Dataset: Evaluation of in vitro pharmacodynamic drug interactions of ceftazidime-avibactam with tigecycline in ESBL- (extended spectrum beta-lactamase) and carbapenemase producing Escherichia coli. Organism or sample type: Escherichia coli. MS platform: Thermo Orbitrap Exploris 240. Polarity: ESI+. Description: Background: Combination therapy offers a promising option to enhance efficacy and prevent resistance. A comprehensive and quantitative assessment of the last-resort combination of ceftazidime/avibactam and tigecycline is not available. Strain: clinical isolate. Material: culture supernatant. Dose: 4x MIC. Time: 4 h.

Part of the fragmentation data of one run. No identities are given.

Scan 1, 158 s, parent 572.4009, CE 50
[
70.0655 56
86.0965 100
506.7886 36
526.4915 34
]

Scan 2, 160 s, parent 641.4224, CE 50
[
70.0649 66
169.1340 13
228.3628 14
228.4098 100
228.4564 34
]

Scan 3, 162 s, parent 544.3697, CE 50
[
70.0651 100
72.0809 21
86.0965 46
229.1553 14
]

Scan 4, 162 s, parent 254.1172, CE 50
[
70.0650 4
96.9323 2
110.0712 5
111.0747 4
125.0711 3
133.8316 2
195.1134 3
208.1120 8
209.1211 8
210.1269 4
226.1233 3
236.1063 3
254.1176 100
]

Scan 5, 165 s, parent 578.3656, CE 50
[
70.0651 98
86.0965 100
116.1569 60
194.1968 58
228.9302 55
]

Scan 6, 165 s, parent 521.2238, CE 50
[
57.4594 9
94.6109 12
152.9589 9
185.5519 11
228.4039 100
228.4364 58
230.0958 11
]

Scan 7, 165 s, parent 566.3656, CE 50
[
147.1029 100
323.7229 84
330.1054 73
426.8694 88
]

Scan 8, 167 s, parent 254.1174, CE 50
[
70.0651 4
86.0964 2
89.9832 2
95.0597 2
105.8920 2
110.0707 3
111.0747 5
112.0769 2
125.0707 3
125.9960 2
208.1127 2
209.1261 3
210.1275 4
254.1175 100
]

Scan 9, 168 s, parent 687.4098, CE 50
[
86.0965 100
153.1026 56
169.1323 54
225.9037 56
293.9077 56
330.3261 50
]

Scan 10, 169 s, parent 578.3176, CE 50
[
70.0651 55
76.5232 19
86.0966 87
228.3988 41
228.4297 100
323.0287 19
]

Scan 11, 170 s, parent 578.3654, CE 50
[
70.0653 68
86.0965 100
126.9776 35
130.0416 29
284.2478 29
374.7009 35
]

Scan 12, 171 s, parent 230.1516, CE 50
[
70.0650 100
71.0683 51
72.0807 3
86.0963 5
116.0704 2
]

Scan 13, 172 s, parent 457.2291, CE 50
[
70.0652 94
72.0807 100
84.0445 79
86.0965 82
99.0920 30
102.0551 79
127.0866 76
155.0812 29
197.0918 83
]

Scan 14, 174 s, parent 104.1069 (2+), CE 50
[
56.0494 8
58.0651 3
60.0807 18
61.0107 6
76.9392 1
87.0436 1
101.4148 1
102.3311 1
104.1069 100
185.0611 1
]

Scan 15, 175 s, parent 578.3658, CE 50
[
70.0650 100
72.0803 29
86.0964 40
120.0812 28
156.9972 31
]

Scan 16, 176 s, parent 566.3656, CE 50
[
102.8687 11
113.6341 11
228.4176 100
340.3378 11
]

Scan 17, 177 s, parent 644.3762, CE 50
[
70.0651 97
110.0716 100
117.9260 45
207.1156 46
251.1501 85
347.2769 46
]

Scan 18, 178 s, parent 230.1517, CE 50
[
70.0650 100
71.0683 51
72.0807 2
86.0964 4
]

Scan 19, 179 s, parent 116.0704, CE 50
[
70.0650 100
116.0705 21
]

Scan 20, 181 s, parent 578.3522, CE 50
[
70.0651 100
86.0962 14
97.3715 15
114.7884 13
228.3826 44
228.4291 87
481.2321 14
]

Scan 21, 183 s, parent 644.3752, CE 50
[
70.0650 95
86.0967 62
89.0702 63
110.0712 100
289.3564 64
]

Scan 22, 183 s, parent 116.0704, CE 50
[
70.0650 100
116.0705 20
]

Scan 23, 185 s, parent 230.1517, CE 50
[
70.0651 100
71.0683 51
86.0964 4
]

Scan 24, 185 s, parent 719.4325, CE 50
[
92.3928 16
97.5145 19
192.3774 18
228.4173 100
229.1565 27
342.2063 16
]

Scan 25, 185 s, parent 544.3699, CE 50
[
70.0650 100
72.0808 23
86.0963 10
229.1551 22
]

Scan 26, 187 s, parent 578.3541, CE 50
[
62.8275 21
64.6396 22
70.0649 100
112.6204 21
122.8050 22
150.3874 20
228.4089 53
268.1153 21
]

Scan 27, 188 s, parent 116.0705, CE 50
[
70.0651 100
116.0706 22
]

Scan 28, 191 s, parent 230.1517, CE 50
[
70.0650 100
71.0683 53
86.0964 3
]

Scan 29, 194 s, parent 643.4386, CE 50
[
70.0653 100
72.0806 48
86.0964 72
213.1586 36
300.8852 32
]

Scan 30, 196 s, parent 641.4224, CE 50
[
70.0649 100
72.0807 19
169.1335 22
528.2373 16
]
